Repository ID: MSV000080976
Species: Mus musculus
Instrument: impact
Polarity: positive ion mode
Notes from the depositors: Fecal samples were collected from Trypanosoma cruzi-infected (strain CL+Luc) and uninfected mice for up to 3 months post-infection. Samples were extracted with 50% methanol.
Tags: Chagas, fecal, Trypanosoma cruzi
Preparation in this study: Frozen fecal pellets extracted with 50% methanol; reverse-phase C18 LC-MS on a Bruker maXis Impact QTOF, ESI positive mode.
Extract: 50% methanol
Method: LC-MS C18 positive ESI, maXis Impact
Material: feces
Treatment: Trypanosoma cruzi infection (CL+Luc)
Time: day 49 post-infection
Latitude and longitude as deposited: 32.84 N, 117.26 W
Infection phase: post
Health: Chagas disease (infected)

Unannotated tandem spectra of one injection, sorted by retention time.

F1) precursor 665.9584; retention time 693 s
(117.098, 351)|(133.092, 235)|(226.958, 434)|(380.252, 319)|(388.247, 236)|(409.270, 458)|(417.264, 241)|(438.290, 282)|(446.285, 247)|(467.309, 294)|(496.839, 273)|(504.328, 310)|(525.357, 343)|(525.852, 244)|(533.344, 223)|(563.375, 243)|(584.392, 260)|(663.439, 999)|(663.693, 892)|(663.947, 874)|(664.193, 649)|(665.955, 696)

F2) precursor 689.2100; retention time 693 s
(117.097, 81)|(389.252, 49)|(409.271, 53)|(431.285, 57)|(439.283, 47)|(447.294, 97)|(496.329, 65)|(504.328, 50)|(511.337, 50)|(554.373, 57)|(583.400, 48)|(612.414, 47)|(621.413, 52)|(670.204, 64)|(670.459, 65)|(685.963, 64)|(686.117, 47)|(686.459, 81)|(686.805, 237)|(687.139, 282)|(687.470, 187)|(689.210, 999)

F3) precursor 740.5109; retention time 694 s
(117.098, 43)|(175.138, 34)|(380.248, 29)|(402.262, 31)|(409.270, 42)|(431.283, 54)|(433.278, 34)|(438.290, 50)|(447.295, 45)|(460.303, 53)|(467.312, 47)|(489.327, 53)|(496.335, 42)|(505.337, 30)|(518.344, 41)|(547.367, 33)|(621.419, 32)|(665.448, 33)|(679.460, 34)|(723.489, 39)|(737.503, 47)|(740.510, 999)

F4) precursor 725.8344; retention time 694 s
(117.097, 48)|(380.250, 59)|(389.254, 66)|(409.270, 79)|(438.292, 75)|(438.793, 39)|(447.295, 78)|(467.312, 94)|(467.815, 41)|(496.332, 78)|(496.832, 43)|(505.336, 73)|(525.352, 70)|(554.375, 51)|(563.377, 65)|(621.420, 62)|(679.456, 59)|(706.154, 149)|(706.487, 173)|(706.821, 110)|(707.155, 44)|(725.835, 999)

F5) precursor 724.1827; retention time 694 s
(117.097, 218)|(175.138, 184)|(380.249, 166)|(389.254, 210)|(409.270, 232)|(438.292, 320)|(447.295, 267)|(467.311, 299)|(496.335, 234)|(505.336, 280)|(525.354, 222)|(554.373, 176)|(563.377, 230)|(621.419, 213)|(679.461, 271)|(706.151, 402)|(706.486, 392)|(706.824, 193)|(720.830, 729)|(721.161, 999)|(721.497, 740)|(721.832, 369)

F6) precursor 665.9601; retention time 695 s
(117.097, 324)|(133.093, 214)|(175.139, 320)|(226.956, 405)|(380.252, 217)|(417.267, 274)|(438.289, 320)|(467.312, 307)|(467.818, 222)|(496.332, 271)|(511.337, 281)|(525.353, 249)|(533.352, 231)|(554.372, 266)|(591.391, 228)|(621.416, 277)|(663.442, 297)|(663.694, 662)|(663.946, 530)|(664.193, 249)|(664.440, 236)|(665.958, 999)

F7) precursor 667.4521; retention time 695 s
(175.139, 51)|(226.957, 72)|(380.251, 57)|(388.250, 69)|(389.254, 52)|(409.271, 75)|(417.268, 71)|(438.291, 56)|(446.286, 84)|(447.295, 49)|(467.313, 70)|(489.318, 56)|(496.328, 56)|(505.332, 49)|(511.340, 50)|(525.352, 52)|(526.350, 51)|(533.354, 63)|(540.361, 56)|(562.376, 55)|(663.946, 74)|(667.450, 999)

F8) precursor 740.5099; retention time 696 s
(117.097, 44)|(175.139, 31)|(389.253, 34)|(402.264, 37)|(409.270, 36)|(431.283, 37)|(433.280, 36)|(438.292, 45)|(447.295, 39)|(460.305, 51)|(467.313, 45)|(489.324, 53)|(496.335, 36)|(505.336, 37)|(518.347, 39)|(547.367, 28)|(563.380, 29)|(621.421, 29)|(679.463, 34)|(723.488, 40)|(737.502, 46)|(740.511, 999)

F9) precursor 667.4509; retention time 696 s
(87.052, 54)|(117.097, 69)|(175.139, 55)|(226.956, 56)|(388.247, 55)|(410.261, 52)|(417.274, 47)|(425.270, 50)|(438.290, 54)|(446.290, 82)|(447.297, 53)|(467.310, 64)|(475.307, 61)|(496.342, 52)|(511.342, 67)|(526.348, 46)|(540.362, 51)|(554.375, 67)|(562.366, 50)|(583.391, 54)|(612.419, 47)|(667.449, 999)

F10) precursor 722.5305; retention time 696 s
(117.097, 436)|(175.139, 396)|(186.130, 329)|(380.250, 500)|(389.254, 518)|(409.271, 751)|(409.773, 329)|(438.292, 905)|(438.795, 445)|(447.295, 724)|(467.313, 768)|(467.815, 394)|(496.334, 683)|(496.835, 425)|(505.337, 580)|(525.354, 545)|(525.857, 332)|(554.375, 464)|(563.380, 564)|(621.421, 625)|(679.460, 657)|(720.828, 999)

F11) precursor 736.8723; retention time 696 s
(117.098, 938)|(175.140, 596)|(389.256, 623)|(402.262, 703)|(409.271, 821)|(431.284, 991)|(433.281, 654)|(438.291, 999)|(438.794, 524)|(447.297, 982)|(460.306, 692)|(467.313, 954)|(489.327, 632)|(496.333, 821)|(505.337, 515)|(518.347, 829)|(547.368, 562)|(563.379, 521)|(621.420, 624)|(665.446, 619)|(679.460, 710)|(723.490, 677)

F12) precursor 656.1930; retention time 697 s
(133.093, 41)|(226.956, 42)|(391.231, 44)|(395.251, 44)|(424.274, 46)|(438.289, 43)|(446.289, 41)|(453.299, 60)|(467.309, 46)|(475.304, 53)|(497.324, 47)|(511.335, 45)|(533.347, 43)|(540.357, 65)|(562.373, 53)|(569.380, 63)|(584.396, 41)|(652.691, 149)|(652.943, 107)|(653.190, 120)|(653.437, 62)|(656.192, 999)

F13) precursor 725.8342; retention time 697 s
(117.097, 47)|(175.138, 42)|(380.250, 50)|(389.254, 56)|(409.271, 77)|(438.291, 80)|(438.795, 38)|(447.295, 73)|(467.312, 87)|(467.814, 38)|(496.332, 73)|(496.834, 34)|(505.337, 58)|(525.354, 58)|(525.855, 35)|(554.375, 40)|(563.378, 47)|(621.417, 53)|(679.461, 69)|(706.152, 34)|(706.489, 41)|(725.834, 999)

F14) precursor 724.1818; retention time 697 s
(117.098, 604)|(175.138, 524)|(380.250, 628)|(389.254, 749)|(409.270, 852)|(409.772, 415)|(438.291, 999)|(438.792, 409)|(447.295, 906)|(467.311, 980)|(467.812, 478)|(496.333, 878)|(496.835, 470)|(505.336, 763)|(525.354, 675)|(554.376, 533)|(563.378, 828)|(621.419, 776)|(679.461, 903)|(720.826, 543)|(721.163, 753)|(721.496, 605)

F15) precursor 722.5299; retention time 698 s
(117.098, 551)|(175.139, 457)|(186.129, 324)|(380.249, 529)|(389.254, 650)|(409.271, 874)|(409.772, 397)|(438.291, 887)|(438.792, 468)|(447.295, 800)|(467.311, 999)|(467.814, 407)|(496.334, 772)|(496.837, 494)|(505.337, 656)|(525.354, 630)|(525.856, 343)|(554.374, 490)|(563.377, 519)|(621.420, 679)|(679.462, 817)|(720.827, 415)

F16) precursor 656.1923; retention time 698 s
(117.098, 45)|(133.092, 43)|(395.255, 43)|(419.263, 43)|(424.274, 55)|(439.278, 43)|(446.287, 37)|(447.293, 43)|(453.290, 37)|(460.301, 43)|(475.315, 42)|(482.317, 49)|(497.322, 37)|(526.344, 45)|(533.352, 47)|(540.357, 51)|(540.862, 42)|(548.360, 36)|(652.688, 52)|(652.935, 51)|(653.191, 59)|(656.191, 999)

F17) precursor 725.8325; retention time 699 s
(117.097, 43)|(175.138, 30)|(380.249, 44)|(389.253, 46)|(409.269, 62)|(438.291, 82)|(438.792, 36)|(447.294, 62)|(467.311, 81)|(467.813, 40)|(496.332, 61)|(496.835, 39)|(505.335, 59)|(525.353, 50)|(525.852, 27)|(554.373, 43)|(563.379, 46)|(583.395, 28)|(621.419, 51)|(679.460, 60)|(680.464, 27)|(725.833, 999)

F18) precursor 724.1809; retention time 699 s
(117.097, 617)|(175.139, 566)|(186.129, 377)|(380.250, 584)|(389.253, 695)|(409.270, 861)|(409.771, 350)|(438.290, 945)|(438.792, 467)|(447.294, 865)|(467.311, 999)|(467.813, 517)|(496.333, 815)|(496.834, 534)|(505.336, 722)|(525.353, 676)|(525.854, 395)|(554.374, 516)|(563.377, 687)|(621.419, 773)|(679.458, 899)|(721.163, 375)

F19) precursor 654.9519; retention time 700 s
(233.182, 474)|(389.250, 470)|(395.258, 491)|(417.264, 489)|(419.258, 571)|(438.288, 497)|(447.290, 487)|(453.796, 573)|(467.309, 479)|(482.314, 784)|(511.332, 500)|(519.338, 497)|(525.351, 472)|(540.357, 624)|(540.860, 476)|(584.384, 500)|(598.398, 510)|(651.428, 500)|(652.434, 860)|(652.684, 847)|(652.934, 999)|(653.189, 559)

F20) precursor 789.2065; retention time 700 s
(99.088, 42)|(117.097, 56)|(157.128, 33)|(388.250, 30)|(417.268, 36)|(438.294, 37)|(446.286, 38)|(447.295, 34)|(467.314, 48)|(475.309, 39)|(496.331, 31)|(504.329, 43)|(533.348, 37)|(562.371, 37)|(591.393, 38)|(621.418, 33)|(679.463, 33)|(737.502, 35)|(740.172, 48)|(740.511, 63)|(740.846, 32)|(789.206, 999)

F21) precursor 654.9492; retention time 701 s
(117.098, 650)|(133.091, 450)|(175.137, 397)|(388.242, 419)|(424.775, 500)|(438.292, 492)|(453.295, 606)|(467.315, 618)|(482.319, 499)|(504.329, 426)|(505.332, 447)|(526.346, 511)|(540.367, 438)|(554.371, 387)|(563.374, 539)|(569.383, 392)|(606.404, 421)|(651.432, 473)|(652.442, 740)|(652.690, 730)|(652.937, 999)|(653.190, 419)

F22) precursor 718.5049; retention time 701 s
(99.087, 293)|(117.098, 654)|(157.127, 371)|(175.138, 511)|(186.129, 429)|(233.179, 457)|(380.249, 562)|(389.254, 589)|(409.269, 772)|(438.291, 865)|(447.295, 999)|(467.310, 915)|(467.814, 355)|(496.334, 880)|(505.338, 839)|(525.353, 663)|(554.375, 383)|(563.377, 706)|(621.419, 675)|(679.462, 808)|(714.976, 521)|(715.231, 331)

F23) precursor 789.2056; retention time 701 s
(99.087, 31)|(117.097, 49)|(175.139, 34)|(389.255, 30)|(409.271, 32)|(417.264, 30)|(438.290, 41)|(446.287, 34)|(467.313, 31)|(475.308, 35)|(504.328, 36)|(505.335, 43)|(533.349, 32)|(562.371, 34)|(563.372, 30)|(679.455, 30)|(725.837, 33)|(737.498, 31)|(740.169, 35)|(740.508, 42)|(740.840, 31)|(789.207, 999)

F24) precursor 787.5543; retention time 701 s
(99.087, 735)|(117.098, 823)|(157.128, 573)|(175.137, 878)|(405.249, 648)|(417.269, 760)|(438.289, 674)|(446.292, 596)|(447.297, 668)|(467.312, 551)|(475.310, 634)|(504.329, 999)|(505.336, 568)|(533.349, 746)|(563.377, 864)|(679.460, 596)|(737.501, 800)|(740.176, 655)|(740.511, 715)|(740.845, 807)|(784.526, 637)|(785.512, 569)

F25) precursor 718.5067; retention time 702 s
(117.097, 784)|(175.139, 697)|(233.179, 407)|(313.201, 322)|(351.230, 338)|(380.250, 666)|(389.253, 686)|(409.270, 822)|(438.291, 977)|(438.793, 352)|(447.296, 999)|(467.311, 808)|(467.817, 360)|(496.332, 720)|(505.336, 862)|(525.351, 486)|(554.374, 561)|(563.379, 750)|(621.420, 721)|(679.461, 863)|(714.982, 566)|(715.233, 337)

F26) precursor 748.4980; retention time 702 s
(117.097, 24)|(175.137, 23)|(419.264, 22)|(467.311, 23)|(725.500, 999)|(725.835, 978)|(726.169, 706)|(726.502, 357)|(726.836, 135)|(727.171, 41)|(744.840, 144)|(745.178, 177)|(745.511, 93)|(745.846, 67)|(746.177, 34)|(746.507, 27)

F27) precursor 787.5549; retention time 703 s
(99.086, 485)|(117.098, 999)|(175.139, 788)|(233.179, 484)|(388.249, 487)|(405.246, 487)|(417.267, 579)|(438.289, 551)|(446.287, 625)|(447.299, 631)|(467.312, 459)|(475.310, 778)|(496.335, 658)|(504.336, 538)|(505.338, 673)|(533.350, 682)|(563.376, 485)|(621.415, 473)|(679.461, 586)|(740.170, 606)|(740.506, 570)|(785.513, 461)

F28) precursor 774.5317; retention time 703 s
(117.097, 41)|(175.139, 34)|(395.257, 35)|(409.270, 38)|(424.276, 39)|(438.290, 42)|(447.294, 34)|(453.301, 55)|(467.313, 49)|(482.315, 40)|(496.333, 33)|(511.339, 45)|(535.346, 35)|(540.358, 50)|(569.379, 35)|(725.499, 114)|(725.836, 172)|(726.170, 80)|(726.503, 36)|(737.504, 33)|(755.189, 45)|(774.533, 999)

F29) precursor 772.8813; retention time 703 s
(117.097, 326)|(226.957, 377)|(419.265, 277)|(424.276, 357)|(438.291, 359)|(453.294, 356)|(467.311, 345)|(482.319, 303)|(505.335, 323)|(511.339, 309)|(540.358, 286)|(569.383, 292)|(709.479, 332)|(725.501, 974)|(725.838, 999)|(726.170, 890)|(726.503, 292)|(737.500, 300)|(767.518, 306)|(769.525, 504)|(769.863, 608)|(770.199, 390)

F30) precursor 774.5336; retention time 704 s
(99.087, 33)|(117.097, 42)|(395.253, 32)|(409.271, 40)|(419.264, 36)|(424.276, 40)|(438.291, 47)|(447.292, 31)|(453.293, 38)|(467.311, 40)|(482.318, 33)|(496.336, 34)|(511.338, 41)|(540.362, 36)|(679.459, 33)|(725.501, 107)|(725.834, 143)|(726.163, 77)|(726.506, 37)|(737.504, 33)|(767.508, 36)|(774.532, 999)

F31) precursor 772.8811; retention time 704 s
(117.098, 421)|(175.138, 305)|(186.129, 274)|(419.263, 300)|(424.276, 298)|(438.290, 356)|(447.297, 297)|(453.296, 350)|(467.317, 270)|(482.317, 460)|(496.329, 330)|(511.337, 341)|(540.358, 404)|(725.499, 775)|(725.835, 999)|(726.170, 660)|(726.505, 336)|(737.508, 260)|(767.516, 278)|(769.523, 495)|(769.858, 412)|(770.197, 304)

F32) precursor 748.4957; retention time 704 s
(725.500, 787)|(725.743, 29)|(725.833, 999)|(726.168, 704)|(726.504, 324)|(726.836, 178)|(727.170, 50)|(744.507, 24)|(744.843, 160)|(745.176, 266)|(745.514, 179)|(745.846, 76)|(746.179, 52)

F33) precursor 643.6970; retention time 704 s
(133.091, 287)|(409.774, 252)|(431.284, 275)|(432.275, 219)|(438.284, 278)|(453.292, 235)|(467.306, 249)|(467.809, 224)|(468.295, 247)|(475.308, 236)|(489.326, 315)|(496.327, 258)|(519.329, 268)|(526.342, 225)|(555.368, 255)|(606.403, 239)|(640.368, 244)|(640.412, 999)|(640.918, 980)|(641.415, 640)|(641.683, 663)|(641.929, 445)

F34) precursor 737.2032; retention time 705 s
(117.097, 777)|(175.139, 748)|(380.250, 641)|(389.254, 682)|(402.262, 999)|(409.270, 918)|(431.282, 976)|(438.292, 970)|(447.292, 759)|(460.304, 814)|(467.311, 725)|(489.324, 841)|(496.333, 700)|(505.336, 682)|(518.347, 739)|(525.356, 651)|(607.403, 661)|(621.420, 694)|(665.444, 607)|(679.458, 776)|(723.486, 702)|(735.453, 615)

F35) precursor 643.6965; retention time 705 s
(158.969, 192)|(389.256, 285)|(409.265, 240)|(438.291, 207)|(453.299, 195)|(461.291, 201)|(461.793, 191)|(467.312, 206)|(468.309, 199)|(496.331, 404)|(497.323, 195)|(519.340, 240)|(525.358, 235)|(526.343, 205)|(547.372, 272)|(548.359, 197)|(554.378, 261)|(576.379, 270)|(640.410, 999)|(640.915, 572)|(641.429, 651)|(641.927, 356)

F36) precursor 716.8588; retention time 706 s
(99.088, 155)|(117.098, 423)|(175.139, 251)|(233.179, 213)|(380.250, 297)|(389.254, 258)|(409.270, 397)|(438.291, 369)|(447.295, 421)|(467.311, 427)|(467.815, 265)|(496.332, 350)|(505.337, 360)|(525.355, 268)|(554.376, 208)|(563.377, 259)|(621.422, 301)|(679.462, 285)|(714.480, 653)|(714.731, 999)|(714.982, 989)|(715.231, 505)

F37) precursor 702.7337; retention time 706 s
(117.097, 696)|(175.139, 638)|(226.957, 978)|(389.254, 454)|(438.287, 545)|(447.291, 625)|(467.315, 645)|(505.341, 447)|(519.338, 375)|(525.356, 497)|(554.375, 408)|(563.372, 405)|(583.404, 409)|(621.414, 558)|(679.457, 440)|(684.967, 363)|(699.455, 624)|(699.966, 895)|(700.220, 999)|(700.468, 787)|(700.719, 432)|(702.737, 775)

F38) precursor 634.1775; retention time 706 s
(90.982, 34)|(158.971, 137)|(226.956, 341)|(352.223, 30)|(380.248, 34)|(389.248, 40)|(402.257, 29)|(424.277, 31)|(446.789, 37)|(453.286, 33)|(475.315, 29)|(504.344, 52)|(519.349, 29)|(549.359, 38)|(612.418, 36)|(621.432, 31)|(630.683, 73)|(630.929, 58)|(631.179, 38)|(631.405, 192)|(632.408, 41)|(634.179, 999)

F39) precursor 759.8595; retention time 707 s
(117.099, 63)|(175.140, 61)|(380.250, 37)|(389.258, 38)|(402.261, 58)|(409.272, 54)|(431.288, 45)|(438.292, 36)|(447.295, 41)|(460.306, 47)|(460.805, 44)|(467.312, 63)|(489.322, 49)|(665.451, 35)|(679.465, 36)|(723.486, 38)|(737.503, 40)|(740.177, 158)|(740.512, 164)|(740.848, 91)|(756.496, 44)|(759.860, 999)

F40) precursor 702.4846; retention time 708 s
(99.088, 372)|(117.098, 511)|(158.969, 422)|(175.139, 460)|(226.957, 999)|(233.182, 362)|(380.251, 433)|(389.253, 396)|(438.292, 479)|(447.296, 549)|(467.313, 374)|(489.325, 482)|(496.333, 373)|(525.349, 459)|(554.368, 372)|(621.418, 437)|(698.958, 935)|(699.474, 367)|(699.971, 619)|(700.221, 600)|(700.472, 730)|(702.490, 765)

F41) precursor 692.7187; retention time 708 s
(117.097, 74)|(409.268, 111)|(431.283, 67)|(438.296, 98)|(447.291, 65)|(467.316, 100)|(468.301, 91)|(496.331, 64)|(505.333, 63)|(525.351, 78)|(541.353, 75)|(613.413, 87)|(621.428, 65)|(656.439, 57)|(678.458, 70)|(679.461, 60)|(681.438, 60)|(689.215, 227)|(689.461, 212)|(689.714, 156)|(689.964, 84)|(692.717, 999)

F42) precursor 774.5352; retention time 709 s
(117.098, 37)|(175.138, 25)|(395.256, 28)|(424.275, 43)|(438.293, 39)|(447.294, 31)|(453.298, 45)|(467.313, 28)|(477.303, 25)|(482.318, 42)|(496.333, 33)|(511.340, 34)|(525.355, 29)|(540.357, 30)|(554.373, 26)|(569.380, 29)|(651.427, 27)|(725.502, 47)|(725.837, 66)|(726.173, 32)|(767.511, 30)|(774.534, 999)

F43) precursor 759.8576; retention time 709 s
(117.098, 45)|(175.137, 30)|(409.270, 45)|(431.284, 56)|(438.293, 38)|(447.297, 37)|(460.306, 51)|(467.312, 46)|(489.322, 59)|(489.826, 30)|(496.330, 34)|(505.337, 32)|(518.347, 49)|(554.378, 33)|(621.419, 36)|(679.461, 36)|(723.485, 37)|(737.502, 59)|(740.177, 60)|(740.510, 74)|(740.844, 45)|(759.858, 999)

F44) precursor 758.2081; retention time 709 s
(117.097, 648)|(431.283, 367)|(438.288, 332)|(447.296, 445)|(460.303, 422)|(489.324, 493)|(496.338, 329)|(505.336, 378)|(518.344, 445)|(547.368, 339)|(554.376, 328)|(621.421, 358)|(665.448, 327)|(679.462, 408)|(737.503, 517)|(740.174, 467)|(740.509, 467)|(754.849, 643)|(755.182, 999)|(755.524, 630)|(755.856, 351)|(756.495, 622)

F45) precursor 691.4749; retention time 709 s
(99.088, 259)|(117.098, 546)|(395.259, 258)|(409.777, 244)|(439.283, 301)|(467.813, 248)|(482.321, 293)|(496.331, 352)|(497.319, 270)|(504.332, 247)|(511.334, 327)|(525.351, 282)|(555.365, 263)|(562.376, 299)|(577.380, 268)|(584.391, 365)|(670.953, 338)|(688.960, 667)|(689.216, 836)|(689.461, 999)|(689.706, 329)|(691.467, 537)

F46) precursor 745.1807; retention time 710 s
(380.250, 56)|(389.254, 58)|(409.270, 72)|(438.292, 81)|(447.295, 65)|(467.310, 90)|(496.336, 65)|(505.335, 68)|(525.354, 55)|(583.397, 55)|(725.500, 559)|(725.835, 616)|(726.170, 429)|(726.502, 143)|(726.839, 60)|(737.505, 65)|(741.513, 78)|(741.849, 60)|(743.005, 61)|(743.253, 68)|(743.505, 77)|(745.182, 999)

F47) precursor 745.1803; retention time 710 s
(117.097, 57)|(389.254, 64)|(409.271, 93)|(409.772, 54)|(438.290, 101)|(447.295, 57)|(467.310, 90)|(496.333, 79)|(505.337, 70)|(525.351, 54)|(563.380, 58)|(679.458, 65)|(725.502, 481)|(725.834, 505)|(726.169, 299)|(726.502, 136)|(737.503, 77)|(741.515, 80)|(743.002, 57)|(743.255, 63)|(743.505, 87)|(745.182, 999)

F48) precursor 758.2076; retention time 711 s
(117.098, 968)|(175.139, 679)|(186.130, 514)|(402.260, 639)|(409.270, 757)|(431.283, 666)|(433.282, 516)|(438.291, 775)|(447.295, 616)|(460.304, 935)|(467.311, 729)|(489.324, 525)|(496.331, 836)|(505.336, 530)|(518.347, 587)|(525.354, 724)|(679.457, 544)|(723.484, 527)|(737.499, 764)|(754.849, 684)|(755.187, 999)|(755.516, 777)

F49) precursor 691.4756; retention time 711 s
(99.087, 355)|(117.096, 447)|(157.128, 348)|(175.137, 644)|(405.245, 350)|(409.269, 360)|(438.292, 538)|(475.308, 454)|(496.330, 367)|(505.327, 345)|(525.363, 351)|(526.347, 361)|(533.353, 369)|(583.385, 457)|(621.422, 332)|(670.955, 457)|(671.448, 320)|(688.958, 403)|(689.210, 607)|(689.457, 999)|(689.706, 419)|(691.471, 696)

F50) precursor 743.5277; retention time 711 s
(117.098, 73)|(380.251, 68)|(389.254, 58)|(409.271, 90)|(438.292, 102)|(447.296, 116)|(467.313, 74)|(496.332, 81)|(505.337, 67)|(525.356, 68)|(563.378, 81)|(679.459, 59)|(725.498, 343)|(725.834, 336)|(726.170, 192)|(726.500, 61)|(737.501, 92)|(740.176, 584)|(740.509, 999)|(740.844, 606)|(741.178, 303)|(741.514, 140)

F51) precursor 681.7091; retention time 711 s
(99.087, 57)|(389.251, 52)|(403.254, 62)|(409.269, 51)|(410.261, 45)|(424.277, 50)|(446.290, 63)|(496.330, 45)|(504.329, 41)|(533.345, 55)|(540.360, 43)|(555.359, 40)|(562.373, 44)|(591.392, 44)|(599.395, 43)|(666.946, 38)|(678.206, 134)|(678.458, 208)|(678.708, 103)|(678.967, 51)|(679.465, 62)|(681.709, 999)

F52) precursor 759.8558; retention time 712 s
(117.097, 42)|(175.139, 27)|(389.255, 34)|(402.260, 42)|(409.271, 47)|(431.281, 55)|(433.278, 28)|(438.291, 51)|(447.294, 40)|(460.302, 42)|(467.310, 39)|(467.814, 29)|(489.325, 45)|(496.334, 35)|(518.342, 39)|(525.353, 34)|(547.366, 29)|(621.421, 29)|(679.461, 36)|(723.484, 35)|(737.503, 38)|(759.856, 999)

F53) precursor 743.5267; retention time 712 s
(117.098, 116)|(380.246, 105)|(389.255, 94)|(409.271, 152)|(438.290, 162)|(447.296, 141)|(467.311, 195)|(496.333, 137)|(505.339, 125)|(525.354, 114)|(563.376, 129)|(621.419, 125)|(679.458, 165)|(725.500, 413)|(725.831, 350)|(726.168, 207)|(737.503, 152)|(740.174, 646)|(740.507, 999)|(740.841, 546)|(741.180, 299)|(741.510, 103)

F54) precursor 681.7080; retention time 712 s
(117.096, 37)|(133.092, 49)|(175.139, 52)|(347.210, 36)|(373.241, 36)|(388.247, 36)|(417.268, 35)|(424.274, 41)|(432.274, 43)|(439.280, 50)|(446.286, 39)|(497.319, 50)|(511.335, 39)|(519.334, 38)|(533.346, 41)|(583.401, 36)|(678.208, 88)|(678.451, 113)|(678.704, 81)|(678.961, 57)|(679.457, 62)|(681.708, 999)

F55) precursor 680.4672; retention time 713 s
(117.097, 289)|(177.119, 161)|(388.249, 202)|(438.289, 170)|(439.292, 172)|(446.284, 198)|(453.297, 165)|(475.313, 161)|(496.333, 257)|(525.348, 172)|(583.396, 250)|(584.391, 166)|(620.416, 171)|(677.214, 188)|(677.407, 999)|(677.952, 594)|(678.201, 619)|(678.413, 337)|(678.452, 621)|(678.707, 350)|(678.951, 173)|(680.469, 354)

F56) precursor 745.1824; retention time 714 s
(117.097, 47)|(380.250, 51)|(389.255, 52)|(409.270, 78)|(438.291, 79)|(447.295, 70)|(467.314, 79)|(467.815, 50)|(496.332, 70)|(496.837, 40)|(505.335, 59)|(525.354, 57)|(554.374, 49)|(563.377, 41)|(583.395, 40)|(621.418, 53)|(679.462, 67)|(725.499, 121)|(725.836, 118)|(726.172, 51)|(737.500, 61)|(745.182, 999)

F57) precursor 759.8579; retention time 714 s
(117.098, 36)|(175.138, 31)|(380.248, 31)|(402.262, 31)|(409.270, 35)|(431.281, 43)|(438.290, 45)|(447.296, 27)|(460.302, 47)|(467.312, 43)|(489.323, 52)|(496.332, 41)|(505.335, 27)|(518.346, 36)|(518.847, 28)|(525.354, 31)|(547.365, 33)|(554.374, 27)|(621.423, 29)|(723.489, 26)|(737.503, 35)|(759.857, 999)

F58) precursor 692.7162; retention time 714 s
(117.097, 46)|(157.128, 52)|(175.138, 53)|(226.957, 50)|(389.255, 45)|(409.267, 48)|(438.292, 64)|(447.292, 86)|(467.308, 52)|(475.306, 46)|(496.336, 65)|(497.327, 42)|(511.334, 54)|(525.857, 41)|(526.347, 43)|(554.373, 59)|(555.370, 43)|(583.393, 47)|(584.388, 61)|(612.415, 51)|(689.454, 67)|(692.716, 999)

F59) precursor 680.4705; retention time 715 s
(175.139, 233)|(389.251, 206)|(409.271, 242)|(431.280, 235)|(438.292, 264)|(453.294, 215)|(475.304, 269)|(496.332, 350)|(504.330, 220)|(504.827, 223)|(525.352, 235)|(533.350, 271)|(555.371, 234)|(562.364, 278)|(677.411, 999)|(677.954, 436)|(678.205, 623)|(678.417, 488)|(678.441, 451)|(678.705, 322)|(678.950, 275)|(680.471, 443)

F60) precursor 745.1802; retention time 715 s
(175.139, 39)|(380.249, 55)|(389.254, 53)|(409.270, 73)|(438.290, 78)|(438.793, 39)|(447.295, 60)|(467.311, 98)|(467.813, 43)|(496.333, 78)|(496.834, 41)|(505.335, 44)|(525.351, 55)|(554.374, 48)|(563.376, 41)|(583.394, 38)|(621.420, 46)|(679.461, 55)|(725.498, 48)|(725.833, 63)|(737.502, 69)|(745.181, 999)

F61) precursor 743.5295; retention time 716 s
(175.138, 374)|(380.250, 392)|(389.255, 518)|(409.272, 624)|(438.291, 674)|(438.794, 391)|(447.295, 615)|(467.311, 699)|(467.813, 398)|(496.333, 663)|(496.834, 414)|(505.337, 536)|(525.354, 630)|(554.374, 467)|(563.380, 470)|(621.420, 515)|(679.463, 562)|(725.833, 369)|(737.500, 645)|(740.172, 375)|(740.503, 999)|(740.842, 482)

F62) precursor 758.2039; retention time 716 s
(117.098, 900)|(175.139, 667)|(186.129, 553)|(380.250, 599)|(389.255, 598)|(402.264, 674)|(409.269, 654)|(431.284, 813)|(433.279, 671)|(438.292, 756)|(447.294, 611)|(460.304, 883)|(467.311, 871)|(489.325, 999)|(491.320, 687)|(505.335, 666)|(518.343, 559)|(547.365, 554)|(554.375, 620)|(563.381, 552)|(723.486, 683)|(737.503, 820)

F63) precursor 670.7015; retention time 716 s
(115.083, 34)|(133.092, 37)|(395.257, 33)|(417.266, 35)|(424.278, 34)|(439.276, 36)|(446.291, 41)|(447.294, 34)|(453.294, 41)|(463.287, 33)|(475.310, 33)|(482.319, 33)|(497.323, 36)|(526.340, 42)|(540.351, 33)|(555.365, 54)|(649.432, 40)|(667.199, 151)|(667.442, 146)|(667.695, 51)|(667.796, 32)|(670.702, 999)
